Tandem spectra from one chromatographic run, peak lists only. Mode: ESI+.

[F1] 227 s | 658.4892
133.0621 21
177.0915 265
227.1259 6
251.1950 6
369.3583 24
459.2639 12
459.2971 12
556.1249 18
598.2789 9
617.1825 45
658.4943 999

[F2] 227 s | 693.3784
59.0615 80
147.1138 16
290.0874 23
369.3526 193
633.1728 210
633.2947 22
693.3849 999

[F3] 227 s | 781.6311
184.0703 47
369.3411 23
381.2971 999
423.3264 37
763.5571 67

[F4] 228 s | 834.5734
184.0733 23
219.1750 27
336.1911 30
470.2307 27
498.2997 26
526.2930 23
554.3575 22
576.2681 75
599.3829 22
632.3300 76
660.4044 35
688.3979 61
705.4325 22
716.4566 33
761.4838 110
772.5211 41
817.5489 999
834.5739 534

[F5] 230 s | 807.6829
184.0754 23
399.2442 6
407.3496 164
413.2644 11
417.1927 7
417.3742 11
425.3623 174
730.4805 5
747.5209 8
775.5674 11
789.5658 43
807.6806 999

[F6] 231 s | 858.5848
184.0729 109
648.4242 10
740.4866 9
804.5533 8
822.5630 45
840.5710 281
858.5843 999

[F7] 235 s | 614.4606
133.0682 37
177.0913 411
221.1279 9
297.0193 11
319.1903 14
369.3591 9
383.3282 32
415.2339 73
500.3170 24
555.1604 44
597.4026 19
597.4562 11
614.4625 999

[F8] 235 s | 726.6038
113.1332 66
149.0228 406
167.0304 134
261.1427 40
261.1557 40
261.1705 27
279.1553 28
279.1691 139
335.1249 46
336.2045 31
336.2226 61
369.3415 32
369.3592 48
391.2858 999
391.3145 49
397.2915 188
398.2943 270
414.2642 85

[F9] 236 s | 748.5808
184.0734 87
301.1350 21
341.0926 45
358.3078 94
369.3526 32
413.2652 999
675.1888 24
695.4604 23
730.5280 99
748.5850 111

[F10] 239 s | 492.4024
60.0829 21
100.1123 24
102.1288 999
251.0459 102
307.1100 135
363.1738 323
419.2358 215
457.3519 22
475.2977 422
492.4038 463

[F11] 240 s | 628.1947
207.0315 68
223.0637 222
266.9989 136
281.0509 214
285.0082 49
297.0844 83
299.0616 45
341.0195 151
355.0703 904
359.0283 31
369.3457 37
371.1009 999
389.1005 31
429.0908 145
445.1181 291
593.1572 112
611.1519 31
628.1965 701

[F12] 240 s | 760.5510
184.0726 227
742.5356 999
760.5478 535

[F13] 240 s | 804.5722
86.0972 5
184.0741 87
301.1391 9
413.2649 119
414.2695 118
603.4917 12
621.4907 15
621.5182 21
704.4838 7
745.4963 21
745.5228 8
772.5259 8
772.5627 22
786.5634 58
787.4854 16
787.5485 9
804.5698 999

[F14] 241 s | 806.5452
184.0737 118
399.2500 11
415.2154 6
415.2657 8
774.5696 9
788.5229 206
803.9582 5
806.5347 999

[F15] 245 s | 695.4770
163.1159 16
219.1745 581
242.1153 57
460.2907 39
489.1772 40
580.5398 305
614.1642 15
622.3934 106
678.4294 24
678.4515 263
695.4755 999

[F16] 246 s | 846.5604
184.0737 167
663.5042 28
787.4861 15
814.5687 19
828.5558 566
828.6404 16
846.5673 999

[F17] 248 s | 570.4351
103.1352 20
133.0666 56
133.0856 21
177.0908 493
371.2079 128
383.3267 46
383.3405 10
489.4615 20
489.4784 26
517.4687 16
535.4691 30
553.4247 13
553.4783 20
570.4376 999

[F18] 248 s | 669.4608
59.0621 11
201.0464 13
203.1400 11
219.1740 372
279.0958 124
369.3497 32
370.3426 18
413.2596 14
596.3705 203
616.1573 23
616.4832 23
669.4667 999

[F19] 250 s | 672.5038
133.0669 24
177.0900 213
282.1205 7
287.1209 7
309.1751 8
313.1577 10
367.3316 8
369.3514 116
423.3211 9
459.2627 37
547.0219 17
559.0644 16
617.1684 12
637.4438 14
655.3959 22
655.4626 16
655.5024 13
672.5012 999

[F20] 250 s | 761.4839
179.1058 42
184.0726 26
203.1421 20
219.1737 781
688.3913 29
743.5388 74
744.4557 101
761.4832 999

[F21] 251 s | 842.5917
184.0730 242
674.4368 181
806.5661 743
824.5762 999
842.5854 914

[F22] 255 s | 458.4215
88.1132 999
121.1004 57
173.0405 44
174.0446 44
221.1649 133
286.1741 151
329.1725 219
351.1884 151
385.2313 132
397.2939 125
398.2972 395
398.3146 194
415.3048 55
416.3092 219
428.7824 83
440.4247 42
441.3120 204
458.4166 527

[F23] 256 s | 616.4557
369.3526 999
498.1463 149
557.1625 606
614.2224 22
614.4742 32
616.4573 501

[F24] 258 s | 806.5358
184.0733 154
788.5250 321
803.9521 7
806.5376 999

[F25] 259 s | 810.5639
184.0737 300
383.3355 55
391.2826 55
403.3437 29
616.1810 137
627.4589 119
655.3046 23
751.4483 192
757.5306 51
775.5829 50
780.5671 34
792.5526 999
792.6262 37
793.0550 20
793.4167 68
807.9935 20

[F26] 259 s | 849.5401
163.1124 12
184.0752 43
219.1765 14
423.3868 9
502.2121 17
514.2199 24
590.2527 14
608.2596 192
664.3245 86
666.5483 21
720.3833 18
720.4094 13
788.5262 25
790.5233 13
813.5030 14
830.5886 9
831.5727 223
849.5430 999

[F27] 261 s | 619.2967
117.0116 31
149.0215 8
229.1962 8
251.1105 9
305.0941 8
361.1540 17
369.3470 10
370.3528 74
383.3307 9
391.2799 11
517.3214 18
519.2549 8
533.2496 15
559.3379 8
563.2305 26
589.2864 116
617.3141 9
619.2955 999

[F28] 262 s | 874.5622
184.0731 86
534.2864 9
574.2863 9
753.4387 6
757.5629 9
812.5107 245
814.5192 13
816.5797 12
838.5349 5
838.5614 7
843.5127 8
844.5151 7
856.5593 123
874.5605 999

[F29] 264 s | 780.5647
184.0736 27
573.4780 5
579.5036 12
597.5046 162
721.5009 132
762.5312 5
762.5638 6
778.0597 7
780.5699 999

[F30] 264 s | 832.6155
184.0736 366
756.5533 999
774.5641 644
782.5723 238
800.5766 291
814.5411 397

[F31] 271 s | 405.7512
71.0858 61
83.0921 54
134.1062 57
149.0228 366
163.0182 76
175.1407 70
223.0630 79
235.1019 131
333.1742 945
344.3521 269
345.3504 999
351.1855 550
369.3359 63
370.2820 197
387.3594 104
387.3833 78
388.3240 65
405.7549 591

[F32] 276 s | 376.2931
256.9683 203
274.9706 66
341.3089 49
359.2883 51
374.2768 77
376.2924 999

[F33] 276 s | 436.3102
57.0703 9
98.9770 35
149.0254 39
275.1637 10
333.1733 19
351.1898 9
374.2754 81
376.2892 405
377.2891 9
391.2797 15
392.2840 22
394.2953 167
419.1658 119
419.2603 23
419.3187 34
419.3499 23
436.3107 999

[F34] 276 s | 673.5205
184.0711 286
336.3236 64
370.3553 50
605.3372 64
656.3423 111
656.4164 22
671.2744 22
673.5168 999

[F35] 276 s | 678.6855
121.1021 30
163.1492 23
304.3090 42
305.3127 37
321.3180 43
322.3232 152
323.3216 51
324.3194 43
338.3438 325
339.3437 808
340.3470 785
341.0922 199
341.3497 301
605.3077 37
617.1826 22
618.1646 82
618.1942 29
678.6810 999

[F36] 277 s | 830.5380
184.0731 130
367.3344 10
401.1939 7
413.2595 13
647.5259 22
717.5095 12
771.5224 24
772.5569 185
780.5574 23
798.5697 15
812.5215 132
812.5523 45
812.5808 30
812.6174 45
812.6603 9
830.5457 999

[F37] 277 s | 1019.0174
343.3481 41
344.3515 999
681.6849 889
1019.0206 151

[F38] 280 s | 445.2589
121.0680 24
157.0835 36
164.9818 24
178.9974 100
194.9942 43
261.0709 35
281.0083 36
296.9958 135
341.0128 53
384.9966 28
410.3777 120
410.4034 29
427.2493 999
428.3738 88
445.2534 170

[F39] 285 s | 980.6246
509.1776 22
565.2537 33
621.3084 270
622.3157 37
626.3270 44
638.3380 117
643.2907 999
945.3795 36
950.4384 843
950.9394 291
951.4344 62
959.4445 31
971.9315 35
980.6234 357

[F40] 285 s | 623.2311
223.0515 124
224.0564 112
271.2066 66
272.2083 77
279.1155 103
280.1191 131
281.1222 60
335.1765 89
336.1801 124
337.1843 102
435.1617 58
454.1276 142
455.1299 229
509.1865 75
510.1884 401
511.1918 999
566.2502 222
567.2543 854

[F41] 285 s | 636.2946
219.1701 153
271.2017 128
335.1794 47
434.1578 215
509.1770 204
565.2355 123
619.3033 64
621.3115 999
622.3099 194
636.3019 196

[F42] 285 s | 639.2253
223.0521 65
271.2059 60
272.2095 70
279.1148 85
280.1183 71
335.1777 104
336.1814 121
453.1226 98
454.1259 119
509.1840 220
510.1874 292
565.2474 138
566.2495 400
621.3104 137
622.3118 999
623.3614 50
623.9464 70
624.1403 65

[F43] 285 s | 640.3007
223.0527 36
224.0559 30
272.2099 30
279.1150 34
280.1189 39
281.1222 25
335.1783 32
336.1811 54
337.1844 41
454.1271 64
455.1296 76
509.1853 39
510.1893 192
511.1917 288
566.2507 96
567.2541 302
622.3135 91
623.3150 999

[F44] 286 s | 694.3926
74.0975 95
509.1870 39
565.2455 13
579.5331 239
621.3112 128
622.3258 7
627.3177 7
634.1818 10
645.3320 14
677.4962 7
677.5843 14
694.3981 999

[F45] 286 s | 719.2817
184.0725 104
343.0870 16
367.0980 10
369.3529 12
369.3720 10
465.3443 7
599.3615 8
617.3671 18
659.2587 12
659.3252 8
659.3865 20
677.2626 12
677.2880 10
689.2692 8
701.4913 11
701.5480 14
701.5642 6
719.2778 999

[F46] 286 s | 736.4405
116.1093 15
116.1443 539
367.3346 26
369.3336 13
384.3343 20
451.1748 29
509.1924 31
621.2983 83
622.3011 34
623.3190 115
676.1871 72
701.5352 36
736.4454 999

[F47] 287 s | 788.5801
184.0732 222
770.5669 999
788.5790 617

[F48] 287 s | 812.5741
184.0732 242
605.4642 24
621.3007 41
794.5668 999
812.5732 953

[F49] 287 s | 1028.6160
509.1862 45
565.2480 80
621.3101 999
638.3361 390
1028.6071 118

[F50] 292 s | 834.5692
184.0730 121
369.3512 7
621.3100 7
771.5051 9
775.4899 6
802.5908 9
816.5590 295
817.5359 7
834.5690 999

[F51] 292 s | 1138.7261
509.1869 33
565.2479 47
621.3105 999
638.3361 563
1138.7231 202

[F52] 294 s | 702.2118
184.0733 40
223.0653 122
266.9999 88
281.0521 141
297.0871 94
341.0185 230
355.0693 529
359.0306 48
369.3531 45
371.1021 530
429.0893 366
445.1217 399
463.1279 32
519.1483 36
643.2930 64
644.2964 194
667.1785 144
702.2136 999

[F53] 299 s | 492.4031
60.0825 28
100.1139 21
102.1289 999
251.0474 148
307.1102 308
363.1710 586
419.2356 300
475.1733 23
475.2944 673
492.4041 544

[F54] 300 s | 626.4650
105.0714 95
106.0734 31
147.1208 34
159.0791 36
205.0874 51
223.0961 48
257.2318 38
369.3537 999
383.3353 98
433.4178 130
481.0794 141
499.0433 93
549.1337 87
591.4420 200
591.4705 58
608.4512 58
609.4366 38
626.4694 665

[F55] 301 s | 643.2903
105.0705 43
227.1273 12
313.2827 13
314.2743 14
351.2491 10
352.2588 15
385.2919 10
386.3050 15
467.3652 15
468.3773 35
506.3590 32
508.4047 59
520.3272 16
590.4827 52
625.4144 13
626.4130 457
641.2563 12
643.2903 999

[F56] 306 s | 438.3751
89.0606 234
125.0931 67
133.0846 145
149.0220 119
151.0325 55
177.1124 100
239.1490 999
257.9726 97
385.2584 29
397.2829 45
397.2961 90
403.2455 90
421.2431 31
421.3422 841
421.3828 247
438.3785 811

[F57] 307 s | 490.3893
55.0628 38
83.0849 116
100.1147 803
149.0238 62
361.1576 65
371.2356 196
388.2546 67
410.3505 34
473.1501 111
473.2791 37
490.3943 999

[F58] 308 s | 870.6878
149.0220 121
184.0737 255
261.1454 58
391.2827 999
445.3672 130
463.3831 86
479.3639 118
480.4008 100
687.4990 142
784.5856 72
794.5671 109
811.4904 240
812.5822 178
834.5894 68
835.5744 74
839.9781 66
852.6122 313
870.6948 193

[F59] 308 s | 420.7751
124.9966 25
149.0251 61
150.0256 33
163.0107 35
181.0199 30
275.0210 53
316.1580 24
317.1792 999
318.1801 65
323.2249 24
333.1669 25
335.1879 335
351.1842 51
367.3320 69
385.3431 149
403.3565 59
411.7745 203
420.7765 342

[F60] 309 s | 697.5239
370.3539 8
383.3332 79
514.4608 105
617.1395 10
638.1487 10
638.4260 15
638.4541 122
697.5210 999

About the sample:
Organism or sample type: Rattus norvegicus
Method: reversed phase LC-QTOF
Genotype: low capacity runner
Time: 52 weeks of diet
Feeding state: Fed
Material: plasma
Treatment: caloric restriction 40%
Study: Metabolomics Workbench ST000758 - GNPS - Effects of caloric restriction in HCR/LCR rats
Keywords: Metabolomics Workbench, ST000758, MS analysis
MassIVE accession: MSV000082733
